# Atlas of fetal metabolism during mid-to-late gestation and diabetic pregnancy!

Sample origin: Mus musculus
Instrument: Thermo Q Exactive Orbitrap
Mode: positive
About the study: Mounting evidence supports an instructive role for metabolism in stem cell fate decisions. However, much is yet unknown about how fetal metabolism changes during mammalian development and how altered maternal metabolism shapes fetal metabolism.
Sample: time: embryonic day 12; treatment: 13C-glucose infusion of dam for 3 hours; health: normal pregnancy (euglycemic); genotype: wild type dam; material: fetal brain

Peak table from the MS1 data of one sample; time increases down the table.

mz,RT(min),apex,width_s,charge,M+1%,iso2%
148.042,2.74,3.9e4,44,-,-,-
127.050,2.74,2.8e4,19,-,-,-
266.138,2.74,2.7e4,34,-,-,-
147.076,2.79,8.7e4,28,-,-,-
188.091,2.79,8.6e4,53,-,-,-
380.085,2.79,5.6e4,43,-,-,-
175.050,2.79,5.0e4,28,-,-,-
358.232,2.79,3.9e4,31,-,-,-
421.196,2.79,3.2e4,40,-,-,-
240.131,2.79,2.7e4,28,-,-,-
157.097,2.79,2.4e4,114,-,-,-
250.092,2.84,7.1e4,34,-,-,-
124.039,2.84,6.2e4,34,-,-,-
217.106,2.84,5.0e4,142,-,-,-
282.247,2.84,4.9e4,19,-,-,-
263.141,2.84,2.6e4,50,-,-,-
138.055,2.84,2.3e4,34,-,-,-
378.070,2.84,2.1e4,44,-,-,-
170.081,2.89,9.7e4,47,-,-,-
212.059,2.89,6.8e4,22,-,-,-
219.133,2.89,4.8e4,38,-,-,-
232.247,2.89,3.2e4,35,-,-,-
85.028,2.89,3.0e4,41,-,-,-
286.102,2.94,7.4e4,38,-,-,-
150.054,2.94,6.9e4,28,-,-,-
173.080,2.94,3.1e4,91,-,-,-
129.066,2.94,2.4e4,50,-,-,-
224.185,2.94,2.3e4,98,-,-,-
240.101,3.00,2.0e5,41,1,21,-
176.091,3.00,1.0e5,50,-,-,-
168.101,3.00,4.7e4,47,-,-,-
148.133,3.00,4.5e4,34,-,-,-
317.148,3.00,2.5e4,37,-,-,-
260.159,3.00,2.4e4,41,-,-,-
462.149,3.00,2.2e4,25,-,-,-
140.034,3.05,5.7e4,38,-,-,-
309.325,3.05,4.8e4,53,-,-,-
219.018,3.05,4.0e4,38,-,-,-
203.102,3.05,3.2e4,57,-,-,-
229.081,3.05,2.7e4,22,-,-,-
206.080,3.10,3.4e4,35,-,-,-
165.086,3.10,3.2e4,45,-,-,-
178.107,3.10,2.9e4,48,-,-,-
377.144,3.10,1.9e4,25,-,-,-
164.091,3.15,2.4e5,35,-,-,-
283.102,3.15,1.1e5,41,-,-,-
232.116,3.15,4.6e4,53,-,-,-
175.115,3.15,3.8e4,50,-,-,-
401.246,3.15,2.4e4,102,-,-,-
264.081,3.15,2.4e4,32,-,-,-
434.037,3.15,1.8e4,60,-,-,-
116.070,3.21,8.6e4,101,-,-,-
151.061,3.21,5.4e4,38,-,-,-
312.129,3.21,3.9e4,38,-,-,-
220.096,3.21,3.2e4,35,-,-,-
215.102,3.21,2.4e4,77,-,-,-
128.953,3.21,2.2e4,41,-,-,-
211.143,3.21,2.0e4,35,-,-,-
245.112,3.26,1.5e5,38,-,-,-
258.073,3.26,1.3e5,41,-,-,-
150.112,3.26,7.5e4,44,-,-,-
220.203,3.26,6.8e4,54,-,-,-
113.034,3.26,4.6e4,44,-,-,-
191.048,3.26,3.1e4,45,-,-,-
217.081,3.26,3.1e4,79,-,-,-
274.164,3.26,2.9e4,60,-,-,-
256.058,3.26,2.2e4,57,-,-,-
323.094,3.26,2.1e4,29,-,-,-
346.072,3.26,2.1e4,35,-,-,-
239.175,3.26,2.0e4,25,-,-,-
216.066,3.26,1.5e4,19,-,-,-
214.143,3.26,1.4e4,29,-,-,-
461.208,3.31,9.5e4,38,-,-,-
246.113,3.31,8.9e4,51,-,-,-
453.186,3.31,8.2e4,41,1,23,-
464.204,3.31,5.0e4,69,-,-,-
220.207,3.31,4.0e4,35,-,-,-
164.066,3.31,3.5e4,129,-,-,-
520.249,3.31,3.0e4,60,-,-,-
256.117,3.31,2.9e4,48,-,-,-
74.060,3.31,2.9e4,63,-,-,-
180.101,3.31,2.8e4,89,-,-,-
167.106,3.31,1.3e4,29,-,-,-
220.106,3.37,1.1e5,48,-,-,-
220.154,3.37,1.1e5,54,-,-,-
281.294,3.37,6.4e4,57,-,-,-
208.190,3.37,4.2e4,198,-,-,-
269.100,3.37,2.2e4,38,-,-,-
261.028,3.37,2.1e4,41,-,-,-
280.161,3.37,1.7e4,38,-,-,-
427.153,3.37,1.5e4,26,-,-,-
186.123,3.37,1.5e4,32,-,-,-
416.026,3.37,1.4e4,35,-,-,-
323.180,3.42,2.1e5,51,1,16,-
479.190,3.42,7.6e4,41,1,25,-
212.011,3.42,6.8e4,35,-,-,-
273.120,3.42,3.7e4,38,-,-,-
390.222,3.42,3.4e4,48,-,-,-
237.195,3.42,2.9e4,117,-,-,-
98.023,3.42,2.2e4,45,-,-,-
234.150,3.42,2.1e4,38,-,-,-
272.116,3.42,2.0e4,26,-,-,-
74.097,3.42,1.7e4,41,-,-,-
257.112,3.42,1.6e4,26,-,-,-
372.076,3.42,1.5e4,19,-,-,-
220.082,3.47,1.2e5,38,-,-,-
184.096,3.47,1.1e5,57,-,-,-
324.090,3.47,6.3e4,48,-,-,-
271.113,3.47,5.6e4,38,-,-,-
171.076,3.47,4.2e4,54,-,-,-
220.161,3.47,3.5e4,29,-,-,-
135.075,3.47,3.3e4,41,-,-,-
175.107,3.47,2.4e4,86,-,-,-
212.116,3.47,2.2e4,70,-,-,-
151.111,3.47,2.1e4,95,-,-,-
346.159,3.47,1.7e4,45,-,-,-
73.065,3.47,1.5e4,16,-,-,-
97.040,3.47,1.5e4,16,-,-,-
268.056,3.47,1.3e4,16,-,-,-
202.107,3.52,2.7e5,54,1,10,-
258.107,3.52,2.3e5,41,1,12,-
182.055,3.52,6.4e4,41,-,-,-
221.115,3.52,5.1e4,51,-,-,-
342.201,3.52,4.1e4,108,-,-,-
218.102,3.52,3.6e4,73,-,-,-
127.015,3.52,2.3e4,25,-,-,-
156.065,3.52,1.8e4,51,-,-,-
225.122,3.52,1.6e4,38,-,-,-
257.168,3.52,1.5e4,29,-,-,-
276.125,3.52,1.4e4,29,-,-,-
415.209,3.52,1.4e4,38,-,-,-
90.055,3.58,7.4e4,51,-,-,-
501.236,3.58,4.5e4,82,-,-,-
238.070,3.58,4.3e4,13,-,-,-
220.131,3.58,3.8e4,45,-,-,-
200.091,3.58,3.8e4,63,-,-,-
220.073,3.58,3.8e4,48,-,-,-
234.981,3.58,3.1e4,29,-,-,-
164.082,3.58,2.7e4,41,-,-,-
314.090,3.58,2.6e4,41,-,-,-
182.102,3.58,2.3e4,45,-,-,-
295.149,3.58,2.2e4,35,-,-,-
182.047,3.58,1.8e4,35,-,-,-
223.125,3.58,1.7e4,22,-,-,-
99.055,3.58,1.6e4,41,-,-,-
197.128,3.58,1.4e4,19,-,-,-
224.127,3.58,1.3e4,19,-,-,-
178.053,3.58,1.3e4,28,-,-,-
114.055,3.63,2.6e5,16,-,-,-
160.096,3.63,1.5e5,114,-,-,-
146.081,3.63,1.3e5,54,-,-,-
220.151,3.63,8.6e4,28,-,-,-
519.246,3.63,8.5e4,79,-,-,-
220.079,3.63,7.3e4,35,-,-,-
192.086,3.63,6.5e4,45,-,-,-
355.171,3.63,5.4e4,19,-,-,-
242.112,3.63,4.9e4,38,-,-,-
220.033,3.63,4.4e4,54,-,-,-
327.007,3.63,3.1e4,126,-,-,-
193.133,3.63,2.5e4,92,-,-,-
302.137,3.63,2.3e4,48,-,-,-
208.063,3.63,1.7e4,38,-,-,-
168.032,3.69,1.4e5,35,-,-,-
142.086,3.69,8.6e4,57,-,-,-
137.058,3.69,8.5e4,32,-,-,-
220.144,3.69,7.3e4,45,-,-,-
139.050,3.69,7.0e4,41,-,-,-
212.064,3.69,5.5e4,48,-,-,-
180.086,3.69,4.3e4,38,-,-,-
213.052,3.69,4.0e4,35,-,-,-
347.148,3.69,3.9e4,29,-,-,-
190.014,3.69,3.8e4,35,-,-,-
165.113,3.69,3.4e4,126,-,-,-
126.022,3.69,2.8e4,38,-,-,-
211.996,3.69,2.8e4,35,-,-,-
401.100,3.69,2.3e4,32,-,-,-
169.133,3.69,1.7e4,76,-,-,-
205.118,3.69,1.6e4,29,-,-,-
218.174,3.69,1.5e4,32,-,-,-
255.144,3.69,1.4e4,22,-,-,-
258.169,3.74,2.2e5,19,1,14,-
215.138,3.74,1.2e5,66,-,-,-
288.143,3.74,3.9e4,61,-,-,-
136.067,3.74,3.0e4,25,-,-,-
136.066,3.74,2.3e4,16,-,-,-
127.050,3.74,1.3e4,38,-,-,-
333.175,3.79,6.1e4,25,-,-,-
114.079,3.79,5.4e4,35,-,-,-
136.048,3.79,4.1e4,32,-,-,-
136.057,3.79,2.6e4,16,-,-,-
302.304,3.79,1.8e4,12,-,-,-
300.119,3.79,1.4e4,32,-,-,-
210.133,3.84,2.2e5,38,1,9,49
276.179,3.84,1.7e5,89,1,21,15
325.152,3.84,9.8e4,29,-,-,-
192.068,3.84,7.7e4,19,-,-,-
309.191,3.84,7.3e4,29,-,-,-
271.273,3.84,7.1e4,29,-,-,-
115.086,3.84,5.3e4,16,-,-,-
115.063,3.84,4.8e4,32,-,-,-
146.117,3.84,4.8e4,48,-,-,-
227.124,3.84,3.7e4,25,-,-,-
141.065,3.84,3.6e4,45,-,-,-
186.075,3.84,3.2e4,48,-,-,-
136.103,3.84,2.9e4,29,-,-,-
152.056,3.84,2.6e4,35,-,-,-
332.184,3.84,2.0e4,86,-,-,-
235.128,3.84,1.7e4,13,-,-,-
505.231,3.89,2.1e5,51,1,26,-
180.032,3.89,1.9e5,35,-,-,-
148.060,3.89,1.5e5,45,1,10,-
166.106,3.89,1.3e5,22,-,-,-
237.086,3.89,1.1e5,19,1,13,-
385.195,3.89,8.7e4,35,1,23,-
152.037,3.89,6.5e4,35,-,-,-
248.169,3.89,4.5e4,192,-,-,-
114.033,3.89,4.4e4,32,-,-,-
128.070,3.89,4.2e4,126,-,-,-
136.043,3.89,4.1e4,25,-,-,-
413.122,3.89,4.1e4,45,-,-,-
325.185,3.89,3.8e4,29,-,-,-
228.268,3.89,3.4e4,45,-,-,-
353.206,3.89,3.0e4,29,-,-,-
158.096,3.89,2.9e4,73,-,-,-
294.153,3.89,2.2e4,38,-,-,-
253.092,3.89,2.1e4,29,-,-,-
527.213,3.89,1.9e4,48,-,-,-
246.144,3.89,1.7e4,32,-,-,-
355.092,3.89,1.5e4,16,-,-,-
241.226,3.89,1.2e4,13,-,-,-
166.143,3.95,2.7e5,29,1,10,-
166.061,3.95,2.0e5,16,-,-,-
166.078,3.95,1.6e5,19,-,-,-
212.058,3.95,8.7e4,38,-,-,-
166.095,3.95,7.4e4,19,-,-,-
181.052,3.95,5.8e4,35,-,-,-
336.191,3.95,3.3e4,26,-,-,-
114.062,3.95,3.2e4,32,-,-,-
212.108,3.95,3.2e4,70,-,-,-
326.144,3.95,2.8e4,42,-,-,-
352.122,3.95,2.1e4,38,-,-,-
526.216,3.95,2.0e4,22,-,-,-
394.187,3.95,2.0e4,42,-,-,-
138.055,3.95,1.9e4,41,-,-,-
307.185,3.95,1.9e4,23,-,-,-
254.122,3.95,1.6e4,26,-,-,-
290.133,3.95,1.6e4,19,-,-,-
290.268,3.95,1.5e4,54,-,-,-
376.169,3.95,1.5e4,13,-,-,-
226.081,4.00,2.8e5,35,1,9,-
241.154,4.00,1.9e5,161,1,17,-
228.231,4.00,1.6e5,45,1,14,-
332.169,4.00,1.5e5,20,-,-,-
404.216,4.00,1.1e5,26,1,27,-
331.163,4.00,9.8e4,19,-,-,-
210.049,4.00,7.2e4,26,-,-,-
167.083,4.00,7.2e4,19,-,-,-
149.059,4.00,6.7e4,23,-,-,-
103.054,4.00,6.4e4,23,-,-,-
188.067,4.00,6.2e4,19,-,-,-
227.138,4.00,5.5e4,45,-,-,-
313.174,4.00,5.1e4,129,-,-,-
118.065,4.00,5.0e4,26,-,-,-
215.094,4.00,4.7e4,111,-,-,-
131.049,4.00,4.1e4,26,-,-,-
447.356,4.00,3.9e4,22,-,-,-
190.086,4.00,3.5e4,23,-,-,-
207.112,4.00,2.7e4,19,-,-,-
244.062,4.00,2.5e4,19,-,-,-
171.137,4.00,2.5e4,98,-,-,-
196.080,4.00,2.2e4,73,-,-,-
91.054,4.00,2.0e4,29,-,-,-
361.137,4.00,2.0e4,51,-,-,-
437.168,4.00,1.7e4,13,-,-,-
158.124,4.00,1.5e4,22,-,-,-
382.304,4.00,1.3e4,16,-,-,-
298.113,4.05,2.1e5,39,1,12,-
166.064,4.05,1.8e5,13,-,-,-
166.080,4.05,1.2e5,22,-,-,-
212.086,4.05,6.9e4,54,-,-,-
166.056,4.05,4.6e4,29,-,-,-
276.195,4.05,4.0e4,192,-,-,-
149.080,4.05,3.8e4,38,-,-,-
166.113,4.05,3.1e4,19,-,-,-
212.052,4.05,3.0e4,98,-,-,-
324.127,4.05,3.0e4,39,-,-,-
472.179,4.05,2.7e4,16,-,-,-
115.058,4.05,2.4e4,38,-,-,-
236.112,4.05,2.1e4,89,-,-,-
262.192,4.05,1.9e4,38,-,-,-
365.205,4.05,1.8e4,80,-,-,-
324.263,4.05,1.4e4,19,-,-,-
265.138,4.11,2.3e5,35,1,12,12
150.076,4.11,1.7e5,29,-,-,-
166.030,4.11,1.2e5,26,1,19,-
212.015,4.11,5.5e4,79,-,-,-
302.158,4.11,4.0e4,23,-,-,-
270.153,4.11,3.6e4,29,-,-,-
166.077,4.11,3.1e4,38,-,-,-
406.132,4.11,2.9e4,13,-,-,-
117.102,4.11,2.7e4,35,-,-,-
329.083,4.11,2.5e4,32,-,-,-
247.091,4.11,2.4e4,19,-,-,-
330.058,4.11,2.3e4,35,-,-,-
148.133,4.11,2.0e4,20,-,-,-
275.122,4.11,2.0e4,42,-,-,-
332.144,4.11,1.2e4,20,-,-,-
318.153,4.11,1.1e4,13,-,-,-
252.124,4.16,9.3e4,23,-,-,-
166.107,4.16,9.2e4,13,-,-,-
158.081,4.16,8.9e4,117,-,-,-
174.075,4.16,7.3e4,45,-,-,-
139.097,4.16,3.1e4,16,-,-,-
137.098,4.16,2.5e4,19,-,-,-
185.092,4.16,2.5e4,45,-,-,-
114.071,4.16,2.2e4,16,-,-,-
251.128,4.16,1.9e4,16,-,-,-
297.169,4.16,1.8e4,13,-,-,-
104.082,4.16,1.4e4,26,-,-,-
308.090,4.16,1.4e4,45,-,-,-
330.201,4.16,1.3e4,26,-,-,-
119.070,4.22,1.8e5,23,-,-,-
258.080,4.22,1.2e5,26,-,-,-
159.062,4.22,9.7e4,23,-,-,-
298.165,4.22,7.3e4,23,-,-,-
281.139,4.22,7.1e4,19,-,-,-
254.139,4.22,5.0e4,19,-,-,-
573.171,4.22,4.3e4,42,-,-,-
164.037,4.22,4.1e4,29,-,-,-
257.084,4.22,2.9e4,19,-,-,-
255.134,4.22,2.6e4,16,-,-,-
384.066,4.22,2.3e4,35,-,-,-
384.201,4.22,1.8e4,16,-,-,-
200.237,4.27,9.7e4,38,-,-,-
302.123,4.27,9.3e4,19,-,-,-
101.060,4.27,4.4e4,26,-,-,-
144.082,4.27,4.3e4,25,-,-,-
231.107,4.27,4.0e4,35,-,-,-
122.081,4.27,3.5e4,42,-,-,-
154.990,4.27,2.5e4,38,-,-,-
356.153,4.27,2.2e4,16,-,-,-
269.073,4.27,1.7e4,16,-,-,-
213.093,4.32,7.4e4,114,-,-,-
601.331,4.32,4.4e4,38,-,-,-
487.220,4.32,4.1e4,57,-,-,-
144.095,4.32,3.8e4,22,-,-,-
212.081,4.32,3.4e4,35,-,-,-
194.048,4.32,1.7e4,25,-,-,-
76.076,4.38,2.9e5,13,-,-,-
132.096,4.38,2.1e5,38,-,-,-
212.129,4.38,1.3e5,22,-,-,-
298.185,4.38,1.3e5,22,-,-,-
268.174,4.38,1.1e5,19,-,-,-
214.098,4.38,1.0e5,120,-,-,-
212.105,4.38,9.6e4,95,-,-,-
212.084,4.38,9.5e4,111,-,-,-
129.102,4.38,8.5e4,19,-,-,-
200.127,4.38,7.7e4,45,-,-,-
212.103,4.38,5.8e4,51,-,-,-
412.233,4.38,4.6e4,16,-,-,-
186.087,4.38,4.3e4,29,-,-,-
161.092,4.38,4.2e4,38,-,-,-
253.128,4.38,3.7e4,35,-,-,-
176.065,4.38,3.5e4,19,-,-,-
372.147,4.38,2.6e4,16,-,-,-
201.123,4.38,2.5e4,42,-,-,-
295.175,4.38,2.5e4,22,-,-,-
219.097,4.43,2.7e5,31,1,21,17
132.061,4.43,2.6e5,19,-,-,-
168.076,4.43,2.4e5,35,1,8,-
217.067,4.43,2.1e5,31,-,-,-
192.065,4.43,2.1e5,25,-,-,-
204.087,4.43,1.7e5,13,-,-,-
132.082,4.43,1.2e5,16,-,-,-
420.178,4.43,1.2e5,25,-,-,-
194.117,4.43,1.1e5,301,-,-,-
240.108,4.43,9.9e4,35,-,-,-
212.111,4.43,8.2e4,16,-,-,-
222.107,4.43,6.4e4,28,-,-,-
136.075,4.43,5.8e4,25,-,-,-
423.181,4.43,5.7e4,201,-,-,-
256.096,4.43,4.1e4,38,-,-,-
307.092,4.43,3.9e4,25,-,-,-
345.129,4.43,3.5e4,19,-,-,-
131.053,4.43,3.0e4,19,-,-,-
210.078,4.43,2.9e4,31,-,-,-
350.143,4.43,2.6e4,32,-,-,-
326.180,4.43,2.5e4,13,-,-,-
438.195,4.43,2.5e4,13,-,-,-
141.113,4.43,2.3e4,51,-,-,-
162.098,4.43,2.1e4,13,-,-,-
174.054,4.43,2.0e4,13,-,-,-
233.112,4.43,2.0e4,22,-,-,-
163.086,4.43,1.5e4,16,-,-,-
132.141,4.48,2.1e5,31,1,7,-
231.073,4.48,2.1e5,28,1,13,-
85.028,4.48,1.9e5,16,-,-,-
133.099,4.48,1.1e5,41,-,-,-
197.112,4.48,8.4e4,16,-,-,-
165.086,4.48,7.8e4,25,-,-,-
